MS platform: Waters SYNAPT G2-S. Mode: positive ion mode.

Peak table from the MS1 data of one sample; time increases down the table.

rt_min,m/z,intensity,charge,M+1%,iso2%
0.42,227.937,1.2e2,-,-,-
0.47,414.271,2.8e2,-,-,-
0.69,118.061,1.9e3,-,-,-
0.69,171.149,1.2e3,-,-,-
0.83,217.118,2.4e3,-,-,-
0.83,123.055,2.4e3,-,-,-
0.83,200.128,2.4e3,-,-,-
0.83,154.061,2.3e3,-,-,-
0.83,159.076,2.2e3,-,-,-
0.83,169.060,2.0e3,-,-,-
0.83,332.097,1.6e3,-,-,-
0.83,211.107,1.5e3,-,-,-
0.83,114.091,1.5e3,-,-,-
0.83,147.077,1.4e3,-,-,-
0.83,162.076,1.3e3,-,-,-
0.89,297.107,1.8e3,-,-,-
0.95,132.987,2.1e3,-,-,-
0.95,223.938,8.2e2,-,-,-
0.95,142.064,7.8e2,-,-,-
0.95,242.982,6.6e2,-,-,-
0.95,155.951,5.6e2,-,-,-
0.95,131.951,4.9e2,-,-,-
0.95,347.028,3.4e2,-,-,-
1.03,181.097,2.4e3,-,-,-
1.03,230.981,1.6e3,-,-,-
1.03,173.961,1.2e3,-,-,-
1.03,353.084,1.1e3,-,-,-
1.03,222.074,9.0e2,-,-,-
1.03,145.966,6.6e2,-,-,-
1.03,199.960,6.6e2,-,-,-
1.09,157.013,2.1e3,-,-,-
1.09,197.006,2.0e3,-,-,-
1.09,230.103,1.6e3,-,-,-
1.09,168.029,1.4e3,-,-,-
1.09,269.110,1.1e3,-,-,-
1.09,194.960,1.1e3,-,-,-
1.09,124.992,9.3e2,-,-,-
1.09,168.981,7.1e2,-,-,-
1.09,218.988,6.3e2,-,-,-
1.09,408.124,5.5e2,-,-,-
1.09,341.027,4.7e2,-,-,-
1.09,129.971,4.2e2,-,-,-
1.09,121.076,3.8e2,-,-,-
1.17,325.053,2.3e3,-,-,-
1.17,143.034,2.2e3,-,-,-
1.17,303.071,1.9e3,-,-,-
1.17,367.063,1.8e3,-,-,-
1.17,101.060,1.6e3,-,-,-
1.17,268.969,1.5e3,-,-,-
1.17,199.022,1.5e3,-,-,-
1.17,236.017,1.2e3,-,-,-
1.17,258.060,7.6e2,-,-,-
1.17,261.093,7.3e2,-,-,-
1.17,267.077,6.4e2,-,-,-
1.17,188.092,2.4e2,-,-,-
1.22,306.002,1.9e3,-,-,-
1.22,198.074,1.7e3,-,-,-
1.22,384.187,1.3e3,-,-,-
1.22,113.964,1.2e3,-,-,-
1.22,222.037,1.0e3,-,-,-
1.22,270.109,9.7e2,-,-,-
1.22,193.930,4.6e2,-,-,-
1.22,177.958,3.5e2,-,-,-
1.22,158.961,3.2e2,-,-,-
1.30,136.062,1.7e3,-,-,-
1.30,294.101,1.1e3,-,-,-
1.30,149.071,9.6e2,-,-,-
1.30,253.116,9.2e2,-,-,-
1.30,269.161,8.0e2,-,-,-
1.30,153.911,4.6e2,-,-,-
1.30,236.940,4.1e2,-,-,-
1.30,110.009,4.0e2,-,-,-
1.36,136.931,2.5e3,-,-,-
1.36,175.048,2.4e3,-,-,-
1.36,151.061,2.2e3,-,-,-
1.36,185.093,1.6e3,-,-,-
1.36,156.139,1.2e3,-,-,-
1.36,273.059,7.8e2,-,-,-
1.36,117.935,5.4e2,-,-,-
1.36,300.050,3.7e2,-,-,-
1.36,118.921,3.6e2,-,-,-
1.36,380.089,3.4e2,-,-,-
1.42,104.071,2.1e3,-,-,-
1.42,287.019,1.9e3,-,-,-
1.42,189.044,1.4e3,-,-,-
1.42,185.042,1.0e3,-,-,-
1.42,143.002,1.0e3,-,-,-
1.42,339.092,7.3e2,-,-,-
1.42,240.978,6.2e2,-,-,-
1.42,301.076,5.0e2,-,-,-
1.42,215.971,4.3e2,-,-,-
1.42,172.039,4.0e2,-,-,-
1.49,186.056,1.5e3,-,-,-
1.49,190.046,8.4e2,-,-,-
1.49,250.960,6.5e2,-,-,-
1.49,190.933,6.5e2,-,-,-
1.49,141.959,6.4e2,-,-,-
1.49,126.972,4.4e2,-,-,-
1.49,268.910,3.8e2,-,-,-
1.49,159.957,3.3e2,-,-,-
1.49,142.966,2.8e2,-,-,-
1.49,209.928,2.7e2,-,-,-
1.49,414.269,2.7e2,-,-,-
1.49,192.948,2.6e2,-,-,-
1.55,145.050,1.8e3,-,-,-
1.55,279.094,1.7e3,-,-,-
1.55,167.032,1.7e3,-,-,-
1.55,195.912,1.4e3,-,-,-
1.55,365.044,1.3e3,-,-,-
1.55,243.042,1.3e3,-,-,-
1.55,112.076,1.3e3,-,-,-
1.55,381.066,1.2e3,-,-,-
1.55,182.056,9.6e2,-,-,-
1.55,243.072,8.4e2,-,-,-
1.55,182.997,6.8e2,-,-,-
1.55,151.922,5.5e2,-,-,-
1.55,136.049,5.5e2,-,-,-
1.55,203.149,3.3e2,-,-,-
1.55,309.179,3.0e2,-,-,-
1.63,140.070,2.3e3,-,-,-
1.63,157.076,2.2e3,-,-,-
1.63,159.064,1.6e3,-,-,-
1.63,155.081,1.2e3,-,-,-
1.63,223.907,3.4e2,-,-,-
1.63,218.928,2.7e2,-,-,-
1.69,150.092,2.4e3,-,-,-
1.69,307.066,1.1e3,-,-,-
1.69,215.103,5.8e2,-,-,-
1.77,137.988,1.3e3,-,-,-
1.77,169.061,1.1e3,-,-,-
1.82,230.048,2.3e3,-,-,-
1.82,241.068,1.8e3,-,-,-
1.82,253.067,1.7e3,-,-,-
1.82,132.066,1.7e3,-,-,-
1.82,138.091,1.4e3,-,-,-
1.82,199.058,1.2e3,-,-,-
1.82,413.265,1.0e3,-,-,-
1.88,224.091,2.2e3,-,-,-
1.88,159.080,2.2e3,-,-,-
1.88,158.060,2.2e3,-,-,-
1.88,137.071,2.1e3,-,-,-
1.88,197.043,1.9e3,-,-,-
1.88,325.054,1.8e3,-,-,-
1.88,125.071,1.8e3,-,-,-
1.88,204.065,1.7e3,-,-,-
1.88,167.090,1.6e3,-,-,-
1.88,100.076,1.4e3,-,-,-
1.88,206.081,1.4e3,-,-,-
1.88,241.119,1.2e3,-,-,-
1.96,326.159,2.3e3,-,-,-
1.96,413.105,1.8e3,-,-,-
1.96,222.112,1.7e3,-,-,-
1.96,234.076,1.6e3,-,-,-
1.96,299.109,1.5e3,-,-,-
1.96,286.072,1.4e3,-,-,-
1.96,204.102,1.4e3,-,-,-
1.96,177.091,1.2e3,-,-,-
1.96,288.087,1.1e3,-,-,-
2.02,215.089,2.5e3,-,-,-
2.02,236.128,2.4e3,-,-,-
2.02,155.070,2.2e3,-,-,-
2.02,218.081,1.9e3,-,-,-
2.02,264.086,1.8e3,-,-,-
2.02,341.122,1.7e3,-,-,-
2.02,156.077,1.4e3,-,-,-
2.02,168.102,1.4e3,-,-,-
2.02,453.100,1.2e3,-,-,-
2.02,110.071,1.2e3,-,-,-
2.02,141.055,1.2e3,-,-,-
2.02,156.102,1.1e3,-,-,-
2.02,250.071,9.2e2,-,-,-
2.10,339.069,2.4e3,-,-,-
2.10,186.056,2.4e3,-,-,-
2.10,281.149,2.2e3,-,-,-
2.10,396.129,1.9e3,-,-,-
2.10,121.065,1.8e3,-,-,-
2.10,244.061,1.7e3,-,-,-
2.10,222.076,1.7e3,-,-,-
2.10,383.095,1.6e3,-,-,-
2.10,437.105,1.6e3,-,-,-
2.10,133.065,1.5e3,-,-,-
2.10,234.113,1.5e3,-,-,-
2.10,295.078,1.4e3,-,-,-
2.10,301.119,1.4e3,-,-,-
2.10,183.101,1.3e3,-,-,-
2.10,264.123,1.3e3,-,-,-
2.10,280.117,1.2e3,-,-,-
2.10,205.048,1.2e3,-,-,-
2.10,210.075,1.1e3,-,-,-
2.10,290.102,1.1e3,-,-,-
2.10,267.083,9.9e2,-,-,-
2.10,369.116,9.1e2,-,-,-
2.16,134.096,2.5e3,-,-,-
2.16,197.079,2.5e3,-,-,-
2.16,441.172,2.1e3,-,-,-
2.16,260.090,2.0e3,-,-,-
2.16,306.136,1.9e3,-,-,-
2.16,297.144,1.4e3,-,-,-
2.16,440.155,1.3e3,-,-,-
2.16,380.096,1.3e3,-,-,-
